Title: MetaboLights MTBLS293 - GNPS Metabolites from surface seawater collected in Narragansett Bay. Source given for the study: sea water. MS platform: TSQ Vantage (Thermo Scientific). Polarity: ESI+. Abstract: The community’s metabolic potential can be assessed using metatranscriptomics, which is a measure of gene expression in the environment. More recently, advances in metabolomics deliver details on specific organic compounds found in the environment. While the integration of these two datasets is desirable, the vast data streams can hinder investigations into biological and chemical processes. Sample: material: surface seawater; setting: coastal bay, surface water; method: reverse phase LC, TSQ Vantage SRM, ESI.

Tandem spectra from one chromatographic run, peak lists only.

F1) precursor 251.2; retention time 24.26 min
m/z 136.9 (90) m/z 139.0 (100) m/z 151.1 (10) m/z 173.0 (8) m/z 177.2 (12) m/z 178.1 (10) m/z 185.1 (79) m/z 191.2 (12) m/z 193.1 (42) m/z 194.3 (12) m/z 194.9 (55) m/z 209.2 (18) m/z 233.2 (27) m/z 251.0 (24)

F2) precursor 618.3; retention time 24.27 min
m/z 278.6 (8) m/z 304.3 (5) m/z 361.0 (5) m/z 392.3 (30) m/z 419.3 (8) m/z 432.7 (5) m/z 449.2 (5) m/z 520.3 (6) m/z 557.2 (9) m/z 558.3 (9) m/z 577.1 (7) m/z 590.9 (6) m/z 599.7 (11) m/z 600.4 (100)

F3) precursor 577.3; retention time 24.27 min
m/z 241.1 (13) m/z 242.1 (9) m/z 243.3 (6) m/z 259.2 (16) m/z 260.2 (6) m/z 334.3 (4) m/z 350.5 (3) m/z 351.3 (47) m/z 352.3 (22) m/z 353.3 (14) m/z 442.4 (3) m/z 496.3 (3) m/z 560.2 (50) m/z 561.2 (100)

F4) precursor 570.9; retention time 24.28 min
m/z 227.3 (12) m/z 316.8 (100) m/z 341.1 (3) m/z 348.4 (3) m/z 359.0 (3) m/z 440.3 (3) m/z 489.5 (4) m/z 509.2 (3) m/z 535.0 (5) m/z 535.7 (3) m/z 549.3 (2) m/z 553.1 (30) m/z 553.6 (3) m/z 554.2 (6)

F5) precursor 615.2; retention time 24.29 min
m/z 227.2 (21) m/z 228.4 (5) m/z 229.1 (5) m/z 246.9 (5) m/z 264.9 (11) m/z 315.2 (100) m/z 357.1 (12) m/z 389.2 (21) m/z 486.9 (11) m/z 513.2 (5) m/z 555.1 (36) m/z 596.6 (6) m/z 597.2 (93) m/z 598.4 (14)

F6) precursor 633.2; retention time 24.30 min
m/z 286.9 (12) m/z 297.0 (8) m/z 332.3 (7) m/z 333.0 (14) m/z 351.3 (8) m/z 375.0 (50) m/z 407.2 (16) m/z 408.3 (9) m/z 461.2 (7) m/z 564.8 (16) m/z 572.6 (8) m/z 573.1 (65) m/z 614.2 (11) m/z 615.1 (100)

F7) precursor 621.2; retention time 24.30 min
m/z 198.9 (10) m/z 229.0 (9) m/z 271.1 (96) m/z 272.1 (12) m/z 289.0 (36) m/z 289.9 (11) m/z 320.6 (14) m/z 321.3 (12) m/z 345.1 (100) m/z 346.1 (12) m/z 377.1 (9) m/z 533.1 (8) m/z 562.2 (14) m/z 621.3 (35)

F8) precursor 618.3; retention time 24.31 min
m/z 269.1 (11) m/z 318.5 (10) m/z 361.3 (14) m/z 389.9 (11) m/z 392.2 (22) m/z 393.3 (24) m/z 419.1 (95) m/z 536.2 (17) m/z 542.1 (10) m/z 559.3 (17) m/z 573.2 (11) m/z 592.1 (9) m/z 600.3 (19) m/z 601.2 (100)

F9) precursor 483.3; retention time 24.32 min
m/z 271.1 (13) m/z 275.9 (20) m/z 282.6 (27) m/z 311.3 (55) m/z 377.4 (43) m/z 389.1 (13) m/z 411.2 (12) m/z 436.8 (24) m/z 438.5 (15) m/z 447.2 (39) m/z 464.5 (21) m/z 465.2 (100) m/z 474.2 (38) m/z 474.7 (19)

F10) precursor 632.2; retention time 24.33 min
m/z 331.2 (16) m/z 332.3 (6) m/z 333.3 (5) m/z 348.9 (5) m/z 354.8 (6) m/z 372.9 (4) m/z 387.2 (4) m/z 405.0 (4) m/z 406.1 (14) m/z 445.4 (4) m/z 469.2 (4) m/z 613.1 (48) m/z 614.0 (100) m/z 623.9 (7)

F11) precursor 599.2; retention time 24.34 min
m/z 341.0 (4) m/z 343.1 (13) m/z 373.2 (67) m/z 374.2 (24) m/z 375.2 (26) m/z 451.2 (3) m/z 513.1 (3) m/z 518.2 (3) m/z 520.4 (3) m/z 541.2 (4) m/z 558.4 (3) m/z 582.3 (63) m/z 583.1 (100) m/z 584.2 (2)

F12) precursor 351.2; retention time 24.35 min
m/z 135.1 (4) m/z 147.3 (3) m/z 149.1 (4) m/z 161.1 (10) m/z 195.1 (3) m/z 217.2 (3) m/z 231.2 (9) m/z 241.2 (25) m/z 259.1 (62) m/z 268.0 (4) m/z 277.2 (5) m/z 288.6 (3) m/z 333.1 (100) m/z 351.5 (6)

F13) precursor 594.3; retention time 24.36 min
m/z 214.9 (7) m/z 333.2 (11) m/z 363.1 (5) m/z 471.3 (6) m/z 490.4 (5) m/z 496.8 (6) m/z 514.4 (12) m/z 537.3 (5) m/z 551.1 (7) m/z 560.3 (12) m/z 561.2 (100) m/z 577.8 (6) m/z 578.6 (11) m/z 579.3 (38)

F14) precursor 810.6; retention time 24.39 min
m/z 327.0 (6) m/z 334.8 (4) m/z 437.3 (5) m/z 485.2 (5) m/z 504.8 (13) m/z 675.6 (3) m/z 687.4 (5) m/z 771.8 (9) m/z 772.3 (11) m/z 774.2 (11) m/z 792.3 (12) m/z 793.4 (44) m/z 801.2 (12) m/z 810.4 (100)

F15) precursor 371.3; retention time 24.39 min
m/z 110.9 (17) m/z 128.9 (44) m/z 147.0 (46) m/z 204.5 (5) m/z 220.0 (10) m/z 240.9 (35) m/z 259.1 (100) m/z 265.1 (6) m/z 329.1 (12) m/z 353.1 (29) m/z 354.3 (14) m/z 356.4 (5) m/z 364.7 (6) m/z 371.3 (22)

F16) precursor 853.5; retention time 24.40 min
m/z 325.3 (23) m/z 407.6 (5) m/z 552.7 (26) m/z 609.6 (10) m/z 621.3 (9) m/z 717.3 (7) m/z 737.7 (22) m/z 739.6 (18) m/z 770.6 (10) m/z 771.1 (12) m/z 793.5 (12) m/z 815.1 (7) m/z 835.1 (31) m/z 853.6 (100)

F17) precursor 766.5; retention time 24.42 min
m/z 235.2 (7) m/z 291.2 (16) m/z 305.3 (9) m/z 309.2 (8) m/z 335.3 (10) m/z 422.4 (8) m/z 423.5 (6) m/z 513.0 (7) m/z 656.9 (14) m/z 705.2 (12) m/z 720.6 (5) m/z 730.0 (7) m/z 748.7 (32) m/z 749.3 (100)

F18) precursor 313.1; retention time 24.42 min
m/z 91.0 (12) m/z 149.0 (52) m/z 193.2 (3) m/z 204.8 (100) m/z 215.3 (3) m/z 238.3 (4) m/z 239.1 (11) m/z 263.3 (4) m/z 267.0 (5) m/z 271.9 (4) m/z 277.1 (4) m/z 295.2 (11) m/z 298.2 (4) m/z 313.2 (27)

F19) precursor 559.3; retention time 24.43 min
m/z 171.1 (62) m/z 241.4 (70) m/z 242.4 (27) m/z 259.2 (91) m/z 277.1 (23) m/z 333.3 (100) m/z 339.2 (23) m/z 410.2 (25) m/z 455.2 (25) m/z 477.1 (25) m/z 489.3 (38) m/z 499.8 (23) m/z 542.6 (42) m/z 543.4 (33)

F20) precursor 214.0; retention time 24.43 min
m/z 94.9 (7) m/z 119.1 (18) m/z 132.2 (8) m/z 158.0 (18) m/z 171.2 (45) m/z 172.1 (8) m/z 172.9 (100) m/z 177.4 (7) m/z 185.2 (9) m/z 186.2 (13) m/z 195.1 (29) m/z 196.3 (10) m/z 197.2 (13) m/z 214.1 (28)

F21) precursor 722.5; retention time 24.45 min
m/z 235.1 (3) m/z 291.3 (4) m/z 441.0 (3) m/z 510.0 (5) m/z 510.9 (5) m/z 570.4 (3) m/z 592.2 (4) m/z 598.4 (3) m/z 662.5 (7) m/z 663.3 (4) m/z 669.0 (3) m/z 704.1 (3) m/z 705.1 (100) m/z 722.2 (11)

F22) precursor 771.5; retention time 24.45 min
m/z 257.0 (3) m/z 287.0 (3) m/z 419.2 (7) m/z 449.5 (3) m/z 479.5 (3) m/z 505.5 (3) m/z 507.1 (11) m/z 523.2 (5) m/z 645.3 (6) m/z 673.2 (3) m/z 685.4 (56) m/z 702.9 (4) m/z 735.6 (3) m/z 771.5 (100)

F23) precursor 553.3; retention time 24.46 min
m/z 217.2 (11) m/z 235.5 (17) m/z 313.3 (10) m/z 372.3 (10) m/z 373.2 (21) m/z 380.9 (15) m/z 432.1 (13) m/z 461.3 (22) m/z 476.5 (17) m/z 477.9 (16) m/z 492.5 (17) m/z 493.3 (100) m/z 529.4 (10) m/z 535.2 (95)

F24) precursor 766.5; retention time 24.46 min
m/z 291.2 (7) m/z 292.2 (9) m/z 299.4 (10) m/z 335.2 (10) m/z 362.4 (13) m/z 397.7 (5) m/z 469.3 (7) m/z 475.2 (5) m/z 507.2 (6) m/z 558.4 (6) m/z 645.3 (7) m/z 698.8 (6) m/z 749.2 (10) m/z 750.0 (100)

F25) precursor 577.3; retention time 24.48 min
m/z 241.2 (16) m/z 259.1 (18) m/z 333.2 (7) m/z 351.3 (38) m/z 523.3 (2) m/z 558.4 (3) m/z 559.2 (100)

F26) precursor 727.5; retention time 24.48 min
m/z 287.3 (3) m/z 317.2 (4) m/z 457.2 (3) m/z 463.4 (13) m/z 479.4 (6) m/z 549.3 (3) m/z 601.4 (15) m/z 640.8 (6) m/z 641.4 (37) m/z 667.1 (3) m/z 667.6 (5) m/z 681.2 (3) m/z 684.3 (3) m/z 727.4 (100)

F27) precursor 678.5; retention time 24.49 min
m/z 247.4 (11) m/z 255.1 (5) m/z 273.0 (4) m/z 279.0 (4) m/z 291.3 (7) m/z 335.4 (5) m/z 378.9 (6) m/z 395.3 (4) m/z 505.6 (7) m/z 573.1 (10) m/z 597.3 (4) m/z 619.3 (11) m/z 621.3 (89) m/z 661.2 (100)

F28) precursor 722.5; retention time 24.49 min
m/z 235.2 (13) m/z 291.2 (7) m/z 292.1 (22) m/z 336.1 (16) m/z 397.2 (11) m/z 423.9 (9) m/z 442.3 (8) m/z 449.3 (10) m/z 625.7 (7) m/z 663.5 (18) m/z 665.2 (11) m/z 677.5 (11) m/z 705.1 (18) m/z 706.3 (100)

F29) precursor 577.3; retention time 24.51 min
m/z 231.2 (2) m/z 241.2 (16) m/z 242.2 (5) m/z 259.1 (12) m/z 260.2 (6) m/z 333.1 (5) m/z 334.1 (3) m/z 351.2 (44) m/z 352.2 (19) m/z 559.2 (100) m/z 560.2 (57)

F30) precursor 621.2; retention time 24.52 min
m/z 241.0 (8) m/z 271.0 (100) m/z 289.0 (14) m/z 321.1 (8) m/z 345.0 (57) m/z 473.3 (12) m/z 485.4 (6) m/z 495.3 (11) m/z 513.4 (6) m/z 525.0 (7) m/z 565.1 (10) m/z 602.3 (9) m/z 603.4 (25) m/z 621.3 (33)

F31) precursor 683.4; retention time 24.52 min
m/z 199.3 (7) m/z 331.2 (21) m/z 419.3 (14) m/z 557.2 (13) m/z 586.5 (7) m/z 597.4 (100) m/z 601.5 (5) m/z 611.1 (9) m/z 611.7 (6) m/z 623.3 (15) m/z 630.3 (8) m/z 637.2 (26) m/z 639.2 (6) m/z 683.4 (58)

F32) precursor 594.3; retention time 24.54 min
m/z 241.1 (9) m/z 259.2 (16) m/z 333.2 (11) m/z 351.2 (23) m/z 559.2 (100) m/z 577.2 (40)

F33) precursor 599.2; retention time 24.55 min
m/z 341.1 (7) m/z 342.0 (3) m/z 373.2 (65) m/z 374.2 (65) m/z 502.3 (6) m/z 520.4 (3) m/z 581.2 (51) m/z 582.3 (100)

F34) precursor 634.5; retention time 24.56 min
m/z 281.3 (4) m/z 333.3 (8) m/z 334.1 (11) m/z 359.0 (5) m/z 375.2 (5) m/z 375.9 (5) m/z 389.2 (5) m/z 409.2 (13) m/z 536.2 (23) m/z 537.1 (9) m/z 575.0 (10) m/z 597.7 (5) m/z 616.1 (76) m/z 617.2 (100)

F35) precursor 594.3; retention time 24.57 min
m/z 241.3 (3) m/z 242.1 (3) m/z 259.2 (9) m/z 260.1 (9) m/z 333.3 (4) m/z 334.2 (10) m/z 351.3 (12) m/z 352.2 (16) m/z 469.3 (2) m/z 512.4 (3) m/z 559.1 (24) m/z 560.2 (100) m/z 577.1 (13) m/z 578.2 (36)

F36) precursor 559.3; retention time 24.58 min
m/z 159.1 (7) m/z 171.1 (11) m/z 175.1 (12) m/z 185.1 (13) m/z 191.0 (6) m/z 231.0 (9) m/z 241.2 (100) m/z 243.3 (12) m/z 259.2 (53) m/z 265.0 (8) m/z 277.2 (9) m/z 333.2 (42) m/z 375.3 (7) m/z 541.2 (8)

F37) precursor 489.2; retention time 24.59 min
m/z 153.1 (5) m/z 225.1 (100) m/z 226.0 (12) m/z 255.2 (5) m/z 395.3 (58) m/z 396.3 (20) m/z 417.4 (9) m/z 418.1 (6) m/z 430.9 (4) m/z 442.9 (5) m/z 452.9 (8) m/z 459.3 (5) m/z 489.0 (9) m/z 489.6 (7)

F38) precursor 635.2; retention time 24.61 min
m/z 291.2 (3) m/z 335.1 (9) m/z 375.2 (3) m/z 376.9 (4) m/z 409.1 (7) m/z 491.0 (4) m/z 509.0 (3) m/z 519.4 (3) m/z 536.4 (5) m/z 537.3 (12) m/z 547.0 (4) m/z 616.2 (8) m/z 617.1 (100) m/z 618.2 (35)

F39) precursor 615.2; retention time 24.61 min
m/z 265.0 (27) m/z 315.1 (100) m/z 316.2 (64) m/z 372.2 (7) m/z 389.2 (20) m/z 390.0 (17) m/z 487.2 (11) m/z 488.3 (12) m/z 514.2 (10) m/z 555.3 (10) m/z 556.1 (22) m/z 580.1 (10) m/z 597.2 (21) m/z 598.2 (69)

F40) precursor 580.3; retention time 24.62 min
m/z 241.1 (10) m/z 242.2 (4) m/z 243.2 (3) m/z 259.2 (8) m/z 260.2 (9) m/z 261.0 (3) m/z 333.1 (3) m/z 351.3 (19) m/z 352.2 (15) m/z 353.2 (14) m/z 354.2 (2) m/z 561.2 (100) m/z 562.2 (43)

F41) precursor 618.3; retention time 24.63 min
m/z 259.1 (3) m/z 300.1 (2) m/z 351.4 (2) m/z 392.3 (44) m/z 520.5 (6) m/z 538.3 (3) m/z 559.1 (6) m/z 577.2 (14) m/z 599.6 (3) m/z 600.2 (100)

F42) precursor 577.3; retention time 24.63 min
m/z 241.2 (8) m/z 242.2 (9) m/z 259.2 (9) m/z 260.2 (10) m/z 333.2 (2) m/z 334.3 (3) m/z 351.2 (17) m/z 352.3 (28) m/z 353.2 (5) m/z 560.2 (100) m/z 561.2 (36)

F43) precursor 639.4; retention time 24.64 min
m/z 271.2 (7) m/z 287.2 (4) m/z 331.3 (4) m/z 375.3 (14) m/z 381.0 (3) m/z 391.3 (3) m/z 419.3 (4) m/z 513.4 (16) m/z 518.4 (3) m/z 553.3 (34) m/z 567.3 (5) m/z 579.2 (11) m/z 621.0 (40) m/z 639.4 (100)

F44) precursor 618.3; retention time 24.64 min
m/z 199.0 (10) m/z 229.0 (6) m/z 270.9 (100) m/z 345.0 (54) m/z 392.3 (11) m/z 393.3 (6) m/z 473.1 (9) m/z 513.2 (6) m/z 525.1 (10) m/z 561.2 (6) m/z 601.2 (9) m/z 602.0 (12) m/z 602.5 (24) m/z 603.2 (14)

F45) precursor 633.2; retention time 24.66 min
m/z 331.3 (3) m/z 333.2 (15) m/z 357.0 (9) m/z 375.0 (15) m/z 389.2 (14) m/z 407.2 (17) m/z 417.1 (3) m/z 449.1 (6) m/z 517.1 (3) m/z 519.0 (3) m/z 535.3 (28) m/z 573.1 (8) m/z 614.1 (20) m/z 615.2 (100)

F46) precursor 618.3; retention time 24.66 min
m/z 200.1 (3) m/z 319.3 (11) m/z 392.2 (26) m/z 393.3 (36) m/z 474.0 (3) m/z 520.3 (3) m/z 521.3 (7) m/z 560.3 (9) m/z 577.4 (5) m/z 578.2 (8) m/z 583.5 (3) m/z 591.4 (3) m/z 600.3 (25) m/z 601.2 (100)

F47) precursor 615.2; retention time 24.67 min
m/z 229.0 (8) m/z 247.0 (6) m/z 265.0 (22) m/z 315.2 (100) m/z 357.0 (12) m/z 389.1 (47) m/z 390.1 (5) m/z 459.3 (7) m/z 513.3 (11) m/z 527.2 (6) m/z 555.2 (35) m/z 579.2 (13) m/z 597.2 (69) m/z 598.3 (7)

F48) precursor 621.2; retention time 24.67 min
m/z 198.9 (12) m/z 253.1 (7) m/z 271.0 (100) m/z 271.9 (14) m/z 272.9 (6) m/z 321.3 (5) m/z 345.0 (35) m/z 346.2 (11) m/z 473.3 (5) m/z 514.2 (5) m/z 525.1 (6) m/z 603.3 (9) m/z 604.3 (11) m/z 621.3 (40)

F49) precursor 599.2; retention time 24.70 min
m/z 373.2 (57) m/z 374.2 (39) m/z 375.2 (38) m/z 402.1 (2) m/z 502.5 (3) m/z 520.6 (3) m/z 521.2 (2) m/z 582.2 (54) m/z 583.2 (100)

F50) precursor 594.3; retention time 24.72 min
m/z 259.1 (17) m/z 271.1 (14) m/z 331.1 (16) m/z 333.2 (10) m/z 347.2 (8) m/z 351.2 (17) m/z 469.3 (39) m/z 509.3 (51) m/z 510.3 (17) m/z 523.3 (7) m/z 560.0 (13) m/z 561.1 (100) m/z 578.0 (10) m/z 579.1 (52)

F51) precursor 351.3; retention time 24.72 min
m/z 147.0 (5) m/z 161.1 (12) m/z 163.2 (4) m/z 175.1 (8) m/z 185.3 (3) m/z 231.1 (5) m/z 241.1 (27) m/z 243.3 (3) m/z 259.1 (100) m/z 261.2 (5) m/z 277.0 (8) m/z 280.2 (2) m/z 333.2 (94) m/z 351.3 (8)

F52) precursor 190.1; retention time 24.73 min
m/z 95.9 (2) m/z 109.0 (4) m/z 119.7 (3) m/z 148.2 (9) m/z 149.0 (100) m/z 158.1 (7) m/z 162.0 (4) m/z 169.1 (8) m/z 172.1 (6) m/z 173.2 (11) m/z 175.2 (3) m/z 190.1 (12)

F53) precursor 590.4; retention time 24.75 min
m/z 176.9 (3) m/z 236.1 (5) m/z 265.0 (5) m/z 291.2 (23) m/z 292.2 (4) m/z 319.2 (4) m/z 335.0 (6) m/z 432.2 (4) m/z 448.3 (5) m/z 466.7 (5) m/z 543.9 (6) m/z 545.4 (5) m/z 573.1 (90) m/z 574.3 (100)

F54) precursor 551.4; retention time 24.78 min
m/z 199.2 (4) m/z 215.1 (3) m/z 287.2 (9) m/z 303.1 (5) m/z 325.3 (3) m/z 331.2 (5) m/z 425.2 (28) m/z 426.4 (5) m/z 465.3 (23) m/z 466.3 (5) m/z 491.2 (6) m/z 532.5 (2) m/z 533.3 (11) m/z 551.4 (100)

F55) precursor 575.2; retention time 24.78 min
m/z 279.1 (6) m/z 319.0 (21) m/z 320.8 (31) m/z 340.9 (10) m/z 349.2 (96) m/z 353.2 (5) m/z 411.9 (6) m/z 515.2 (4) m/z 517.6 (5) m/z 529.2 (11) m/z 530.2 (6) m/z 543.3 (5) m/z 557.2 (100) m/z 575.5 (9)

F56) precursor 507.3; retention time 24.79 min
m/z 171.0 (15) m/z 213.6 (7) m/z 227.2 (11) m/z 243.1 (41) m/z 259.2 (9) m/z 287.0 (9) m/z 381.2 (100) m/z 382.2 (13) m/z 421.2 (99) m/z 422.4 (25) m/z 425.9 (11) m/z 435.3 (17) m/z 489.3 (8) m/z 507.2 (78)

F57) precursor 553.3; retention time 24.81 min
m/z 217.3 (24) m/z 235.2 (81) m/z 309.0 (34) m/z 327.2 (73) m/z 417.4 (14) m/z 425.2 (27) m/z 426.3 (38) m/z 466.3 (15) m/z 481.2 (14) m/z 492.3 (27) m/z 493.4 (21) m/z 507.2 (16) m/z 535.1 (100) m/z 553.6 (47)

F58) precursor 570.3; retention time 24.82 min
m/z 235.2 (10) m/z 260.9 (3) m/z 275.8 (2) m/z 316.9 (100) m/z 326.6 (3) m/z 327.2 (25) m/z 335.4 (5) m/z 379.3 (3) m/z 465.6 (2) m/z 485.0 (3) m/z 534.8 (8) m/z 535.3 (50) m/z 552.9 (18) m/z 570.4 (12)

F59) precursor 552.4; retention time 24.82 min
m/z 199.2 (10) m/z 213.0 (11) m/z 271.1 (11) m/z 287.2 (30) m/z 303.2 (10) m/z 331.2 (19) m/z 425.1 (100) m/z 426.0 (29) m/z 427.3 (15) m/z 465.2 (61) m/z 466.4 (19) m/z 491.5 (11) m/z 534.5 (9) m/z 552.3 (75)

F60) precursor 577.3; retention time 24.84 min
m/z 241.2 (12) m/z 259.3 (14) m/z 333.2 (7) m/z 349.2 (4) m/z 351.2 (38) m/z 523.3 (4) m/z 558.1 (2) m/z 558.6 (2) m/z 559.3 (100)

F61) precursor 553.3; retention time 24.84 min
m/z 230.9 (17) m/z 236.3 (19) m/z 283.5 (16) m/z 291.2 (15) m/z 318.1 (19) m/z 326.8 (16) m/z 328.3 (100) m/z 361.1 (24) m/z 493.5 (82) m/z 494.1 (66) m/z 507.7 (30) m/z 518.9 (32) m/z 536.2 (62) m/z 553.4 (18)

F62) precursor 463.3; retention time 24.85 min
m/z 171.1 (4) m/z 199.1 (14) m/z 215.1 (7) m/z 319.3 (4) m/z 337.2 (98) m/z 338.2 (13) m/z 377.1 (54) m/z 405.2 (4) m/z 417.1 (4) m/z 419.2 (5) m/z 421.9 (5) m/z 427.0 (4) m/z 445.3 (6) m/z 463.3 (100)

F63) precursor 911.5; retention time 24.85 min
m/z 383.2 (8) m/z 467.3 (4) m/z 551.2 (11) m/z 590.7 (3) m/z 591.3 (4) m/z 609.5 (18) m/z 683.3 (3) m/z 701.3 (5) m/z 826.6 (3) m/z 843.1 (2) m/z 875.4 (2) m/z 892.2 (3) m/z 893.1 (6) m/z 911.3 (100)

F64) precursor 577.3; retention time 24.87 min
m/z 175.2 (3) m/z 241.2 (10) m/z 242.1 (6) m/z 259.2 (16) m/z 260.3 (4) m/z 329.0 (4) m/z 334.3 (11) m/z 350.2 (4) m/z 351.3 (20) m/z 352.2 (23) m/z 444.4 (4) m/z 496.2 (4) m/z 559.2 (92) m/z 560.3 (100)

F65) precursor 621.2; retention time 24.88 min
m/z 199.0 (14) m/z 271.0 (100) m/z 345.0 (13) m/z 395.4 (9) m/z 489.7 (8) m/z 513.2 (12) m/z 517.4 (12) m/z 578.2 (8) m/z 579.6 (8) m/z 585.4 (15) m/z 602.4 (12) m/z 603.1 (37) m/z 604.4 (11) m/z 621.4 (41)

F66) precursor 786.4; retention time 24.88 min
m/z 393.4 (9) m/z 409.2 (15) m/z 511.5 (18) m/z 551.2 (14) m/z 573.4 (13) m/z 605.4 (15) m/z 607.4 (40) m/z 689.5 (14) m/z 697.4 (22) m/z 715.4 (85) m/z 733.4 (100) m/z 740.2 (12) m/z 751.4 (63) m/z 786.8 (16)

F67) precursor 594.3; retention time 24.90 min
m/z 243.0 (14) m/z 259.3 (19) m/z 333.3 (30) m/z 351.3 (28) m/z 397.1 (14) m/z 425.4 (10) m/z 469.4 (17) m/z 509.3 (11) m/z 512.1 (14) m/z 534.7 (18) m/z 535.2 (8) m/z 558.7 (20) m/z 559.3 (100) m/z 577.2 (74)

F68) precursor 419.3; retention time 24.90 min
m/z 141.0 (2) m/z 155.0 (4) m/z 171.0 (14) m/z 293.1 (100) m/z 294.1 (13) m/z 333.2 (23) m/z 334.2 (2) m/z 374.5 (2) m/z 377.8 (4) m/z 383.2 (3) m/z 387.2 (3) m/z 400.8 (7) m/z 401.4 (5) m/z 419.3 (43)

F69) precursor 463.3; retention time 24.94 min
m/z 168.1 (10) m/z 185.9 (2) m/z 199.2 (17) m/z 215.0 (8) m/z 243.3 (3) m/z 286.0 (16) m/z 337.1 (89) m/z 338.2 (17) m/z 363.3 (2) m/z 365.3 (2) m/z 377.3 (14) m/z 378.3 (5) m/z 382.3 (2) m/z 463.4 (100)

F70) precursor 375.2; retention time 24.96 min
m/z 213.0 (18) m/z 228.5 (5) m/z 233.9 (6) m/z 249.1 (100) m/z 250.1 (7) m/z 253.2 (5) m/z 289.1 (8) m/z 293.3 (5) m/z 311.0 (6) m/z 317.8 (6) m/z 333.2 (8) m/z 356.7 (11) m/z 357.2 (13) m/z 375.2 (98)

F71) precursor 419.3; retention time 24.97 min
m/z 154.9 (3) m/z 156.2 (3) m/z 170.9 (10) m/z 199.1 (3) m/z 247.2 (3) m/z 293.1 (100) m/z 294.1 (35) m/z 295.4 (3) m/z 333.2 (7) m/z 334.1 (7) m/z 334.9 (2) m/z 401.8 (4) m/z 402.8 (7) m/z 419.2 (27)

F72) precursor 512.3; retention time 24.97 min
m/z 229.2 (38) m/z 242.3 (26) m/z 286.2 (41) m/z 305.7 (41) m/z 327.1 (65) m/z 404.3 (52) m/z 413.7 (19) m/z 430.3 (24) m/z 452.4 (52) m/z 473.9 (55) m/z 485.2 (18) m/z 494.3 (100) m/z 495.1 (48) m/z 512.5 (26)

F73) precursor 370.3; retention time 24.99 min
m/z 227.0 (100) m/z 328.1 (15) m/z 352.8 (70) m/z 370.0 (2) m/z 370.5 (5)

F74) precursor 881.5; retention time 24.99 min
m/z 521.2 (2) m/z 539.4 (4) m/z 639.4 (1) m/z 723.5 (1) m/z 798.3 (2) m/z 807.7 (1) m/z 819.6 (1) m/z 820.6 (1) m/z 821.7 (1) m/z 837.4 (10) m/z 853.3 (3) m/z 863.5 (7) m/z 872.3 (1) m/z 881.4 (100)

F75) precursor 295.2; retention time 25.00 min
m/z 132.9 (13) m/z 135.0 (15) m/z 173.2 (12) m/z 189.1 (21) m/z 201.0 (24) m/z 213.0 (14) m/z 217.0 (43) m/z 218.0 (22) m/z 226.9 (30) m/z 245.2 (16) m/z 253.5 (17) m/z 254.1 (12) m/z 277.2 (100) m/z 295.2 (83)

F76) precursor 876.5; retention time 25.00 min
m/z 275.9 (8) m/z 499.1 (6) m/z 558.5 (7) m/z 582.3 (10) m/z 661.3 (13) m/z 754.8 (9) m/z 769.3 (10) m/z 787.5 (12) m/z 792.0 (17) m/z 805.3 (51) m/z 823.3 (59) m/z 839.6 (8) m/z 841.2 (51) m/z 876.2 (100)

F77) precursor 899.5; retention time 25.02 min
m/z 371.2 (24) m/z 403.1 (7) m/z 455.4 (10) m/z 467.1 (6) m/z 481.6 (7) m/z 551.1 (22) m/z 579.1 (19) m/z 597.2 (18) m/z 640.6 (9) m/z 779.4 (6) m/z 863.0 (8) m/z 863.7 (7) m/z 881.3 (25) m/z 899.3 (100)

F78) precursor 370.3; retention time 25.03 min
m/z 110.9 (23) m/z 128.8 (56) m/z 147.0 (90) m/z 204.1 (6) m/z 227.1 (69) m/z 228.1 (62) m/z 240.9 (40) m/z 259.1 (100) m/z 290.2 (7) m/z 328.1 (11) m/z 329.2 (18) m/z 353.0 (30) m/z 354.0 (82) m/z 370.4 (42)

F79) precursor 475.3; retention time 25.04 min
m/z 267.0 (2) m/z 296.1 (1) m/z 313.3 (2) m/z 363.0 (2) m/z 381.1 (1) m/z 414.2 (6) m/z 417.2 (2) m/z 419.2 (2) m/z 431.4 (2) m/z 433.0 (4) m/z 456.6 (2) m/z 457.4 (11) m/z 458.2 (3) m/z 475.3 (100)

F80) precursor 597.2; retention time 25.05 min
m/z 271.1 (100) m/z 284.3 (9) m/z 287.1 (16) m/z 297.1 (17) m/z 332.2 (15) m/z 345.1 (41) m/z 469.0 (9) m/z 514.8 (10) m/z 537.3 (12) m/z 561.2 (11) m/z 578.4 (26) m/z 579.0 (36) m/z 579.8 (20) m/z 597.3 (11)

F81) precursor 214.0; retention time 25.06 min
m/z 88.0 (9) m/z 94.9 (8) m/z 118.9 (8) m/z 120.0 (9) m/z 158.0 (13) m/z 169.4 (7) m/z 171.3 (15) m/z 172.9 (100) m/z 185.1 (12) m/z 195.3 (6) m/z 196.1 (20) m/z 197.2 (7) m/z 198.3 (7) m/z 214.1 (32)

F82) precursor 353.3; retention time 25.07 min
m/z 226.5 (26) m/z 227.1 (100) m/z 229.2 (23) m/z 247.3 (29) m/z 270.2 (60) m/z 272.2 (75) m/z 285.3 (19) m/z 286.3 (18) m/z 293.3 (32) m/z 311.2 (22) m/z 317.2 (42) m/z 325.1 (27) m/z 335.2 (55) m/z 353.4 (86)

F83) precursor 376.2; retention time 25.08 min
m/z 157.2 (5) m/z 171.0 (7) m/z 214.1 (8) m/z 248.1 (8) m/z 249.1 (81) m/z 250.2 (19) m/z 294.4 (5) m/z 331.5 (7) m/z 334.0 (6) m/z 334.9 (6) m/z 340.4 (5) m/z 357.2 (5) m/z 358.1 (5) m/z 376.3 (100)

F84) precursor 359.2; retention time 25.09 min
m/z 121.1 (8) m/z 232.7 (9) m/z 251.3 (21) m/z 253.1 (11) m/z 275.3 (6) m/z 276.1 (8) m/z 278.1 (12) m/z 288.4 (7) m/z 313.2 (8) m/z 316.3 (6) m/z 317.9 (39) m/z 332.3 (7) m/z 341.3 (38) m/z 359.2 (100)

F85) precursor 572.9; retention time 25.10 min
m/z 309.2 (4) m/z 316.9 (25) m/z 318.1 (3) m/z 318.9 (100) m/z 353.6 (5) m/z 359.8 (5) m/z 362.1 (3) m/z 426.1 (4) m/z 450.3 (3) m/z 513.5 (5) m/z 536.8 (4) m/z 537.3 (3) m/z 554.8 (5) m/z 555.4 (10)

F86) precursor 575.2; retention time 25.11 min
m/z 309.3 (3) m/z 318.9 (10) m/z 320.0 (4) m/z 321.0 (20) m/z 331.4 (5) m/z 341.0 (5) m/z 349.2 (100) m/z 391.4 (5) m/z 477.4 (9) m/z 515.4 (3) m/z 556.5 (10) m/z 557.1 (86) m/z 565.7 (9) m/z 575.2 (19)

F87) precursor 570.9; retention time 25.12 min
m/z 217.2 (2) m/z 235.3 (5) m/z 268.5 (2) m/z 317.0 (100) m/z 327.0 (14) m/z 357.8 (3) m/z 535.2 (29) m/z 536.2 (4) m/z 552.5 (11) m/z 553.0 (9) m/z 554.4 (2) m/z 570.6 (4)

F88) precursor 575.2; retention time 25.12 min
m/z 321.0 (11) m/z 341.1 (4) m/z 349.2 (100) m/z 350.4 (63) m/z 352.3 (10) m/z 452.9 (9) m/z 494.5 (6) m/z 517.5 (11) m/z 518.5 (5) m/z 538.4 (5) m/z 557.1 (57) m/z 557.8 (11) m/z 558.3 (78) m/z 575.5 (22)

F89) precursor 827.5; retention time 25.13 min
m/z 317.3 (44) m/z 507.3 (52) m/z 517.3 (38) m/z 525.5 (100) m/z 640.2 (58) m/z 690.4 (57) m/z 705.6 (32) m/z 745.5 (53) m/z 767.6 (39) m/z 786.0 (32) m/z 791.3 (28) m/z 808.8 (39) m/z 809.6 (62) m/z 827.8 (72)

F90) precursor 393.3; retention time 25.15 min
m/z 150.1 (14) m/z 203.1 (12) m/z 244.9 (6) m/z 281.2 (31) m/z 311.3 (7) m/z 315.0 (11) m/z 325.1 (10) m/z 351.8 (12) m/z 357.2 (9) m/z 361.2 (11) m/z 361.9 (7) m/z 369.6 (7) m/z 375.1 (21) m/z 393.2 (100)

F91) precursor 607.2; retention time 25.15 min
m/z 309.5 (5) m/z 362.4 (8) m/z 373.0 (14) m/z 395.4 (11) m/z 397.0 (6) m/z 492.9 (7) m/z 513.3 (5) m/z 524.4 (7) m/z 539.0 (6) m/z 570.2 (7) m/z 588.4 (47) m/z 589.2 (100) m/z 606.9 (9) m/z 607.6 (7)
